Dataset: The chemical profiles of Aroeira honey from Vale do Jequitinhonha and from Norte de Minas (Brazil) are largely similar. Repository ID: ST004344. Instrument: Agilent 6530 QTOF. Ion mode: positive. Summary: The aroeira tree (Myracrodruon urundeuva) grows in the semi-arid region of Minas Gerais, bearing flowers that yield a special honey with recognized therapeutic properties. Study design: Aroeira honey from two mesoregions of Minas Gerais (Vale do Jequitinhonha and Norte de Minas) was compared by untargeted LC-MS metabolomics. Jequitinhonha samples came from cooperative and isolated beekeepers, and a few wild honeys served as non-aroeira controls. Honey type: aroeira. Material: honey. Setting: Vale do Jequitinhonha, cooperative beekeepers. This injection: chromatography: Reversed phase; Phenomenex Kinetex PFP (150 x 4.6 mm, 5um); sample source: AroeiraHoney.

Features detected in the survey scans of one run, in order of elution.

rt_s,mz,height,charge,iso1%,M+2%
187,314.084,4.2e3,1,21,-
187,174.113,3.7e3,-,-,-
187,128.107,3.6e3,-,-,-
187,232.133,3.1e3,-,-,-
187,110.097,1.2e3,-,-,-
187,175.019,1.1e3,-,-,-
187,315.155,1.1e3,-,-,-
187,130.050,2.4e3,-,-,-
187,258.110,1.4e3,-,-,-
187,109.053,1.4e3,-,-,-
187,178.074,1.2e3,-,-,-
187,141.006,1.2e3,-,-,-
187,196.951,1.1e3,-,-,-
187,280.098,1.1e3,-,-,-
187,333.115,1.0e3,-,-,-
188,507.131,3.3e3,1,21,-
188,168.065,2.2e3,-,-,-
188,217.126,2.2e3,-,-,-
188,342.152,1.1e3,-,-,-
188,301.016,1.1e3,-,-,-
188,465.121,2.9e3,1,28,-
188,242.063,2.5e3,-,-,-
188,174.992,1.5e3,-,-,-
188,113.023,1.4e3,-,-,-
188,303.118,1.2e3,-,-,-
189,393.298,2.2e3,-,-,-
189,170.080,1.4e3,-,-,-
189,162.112,1.3e3,-,-,-
189,415.074,1.3e3,-,-,-
189,156.959,1.2e3,-,-,-
189,281.066,1.2e3,-,-,-
189,137.964,1.0e3,-,-,-
190,161.065,2.8e3,-,-,-
190,249.046,1.6e3,-,-,-
190,160.098,1.4e3,-,-,-
190,100.957,1.1e3,-,-,-
190,176.966,1.0e3,-,-,-
191,316.995,2.7e3,-,-,-
191,144.981,1.6e3,-,-,-
191,345.067,1.4e3,-,-,-
191,342.147,1.3e3,-,-,-
191,144.062,1.1e3,-,-,-
191,283.001,1.1e3,-,-,-
191,279.041,9.9e2,-,-,-
192,234.987,1.6e3,-,-,-
192,303.121,1.4e3,-,-,-
192,274.166,1.3e3,-,-,-
192,235.138,1.1e3,-,-,-
192,286.091,1.1e3,-,-,-
192,239.016,1.0e3,-,-,-
192,216.977,1.7e3,-,-,-
193,254.994,1.8e3,-,-,-
193,219.046,1.3e3,-,-,-
194,122.096,4.1e3,-,-,-
194,121.029,2.8e3,-,-,-
194,109.944,1.9e3,-,-,-
194,341.268,1.2e3,-,-,-
194,394.300,1.1e3,-,-,-
194,394.171,1.0e3,-,-,-
194,297.240,2.5e3,-,-,-
194,315.158,1.5e3,-,-,-
194,125.927,1.1e3,-,-,-
195,186.112,1.9e3,-,-,-
195,270.968,1.8e3,-,-,-
195,273.184,1.5e3,-,-,-
195,112.041,1.5e3,-,-,-
195,359.097,1.3e3,-,-,-
195,271.262,9.9e2,-,-,-
195,329.172,2.4e3,-,-,-
195,246.133,1.9e3,-,-,-
195,185.040,1.4e3,-,-,-
195,943.990,1.0e3,-,-,-
195,441.297,1.0e3,-,-,-
196,161.062,2.4e3,-,-,-
196,152.982,1.4e3,-,-,-
196,309.049,1.1e3,-,-,-
196,192.973,9.8e2,-,-,-
196,133.064,9.8e2,-,-,-
196,128.986,2.3e3,-,-,-
196,204.056,2.0e3,-,-,-
196,114.997,1.8e3,-,-,-
196,189.009,1.7e3,-,-,-
196,354.143,1.0e3,-,-,-
197,142.992,1.5e3,-,-,-
197,203.099,1.0e3,-,-,-
197,113.009,1.0e3,-,-,-
197,258.108,9.9e2,-,-,-
197,174.992,2.1e3,-,-,-
197,298.110,1.4e3,-,-,-
197,234.992,1.0e3,-,-,-
197,392.288,9.8e2,-,-,-
198,353.303,1.5e3,-,-,-
198,144.984,1.5e3,-,-,-
198,249.042,1.1e3,-,-,-
198,345.057,2.8e3,-,-,-
198,263.075,2.0e3,-,-,-
198,126.970,1.4e3,-,-,-
198,207.031,1.1e3,-,-,-
199,345.061,2.7e3,-,-,-
199,140.957,1.5e3,-,-,-
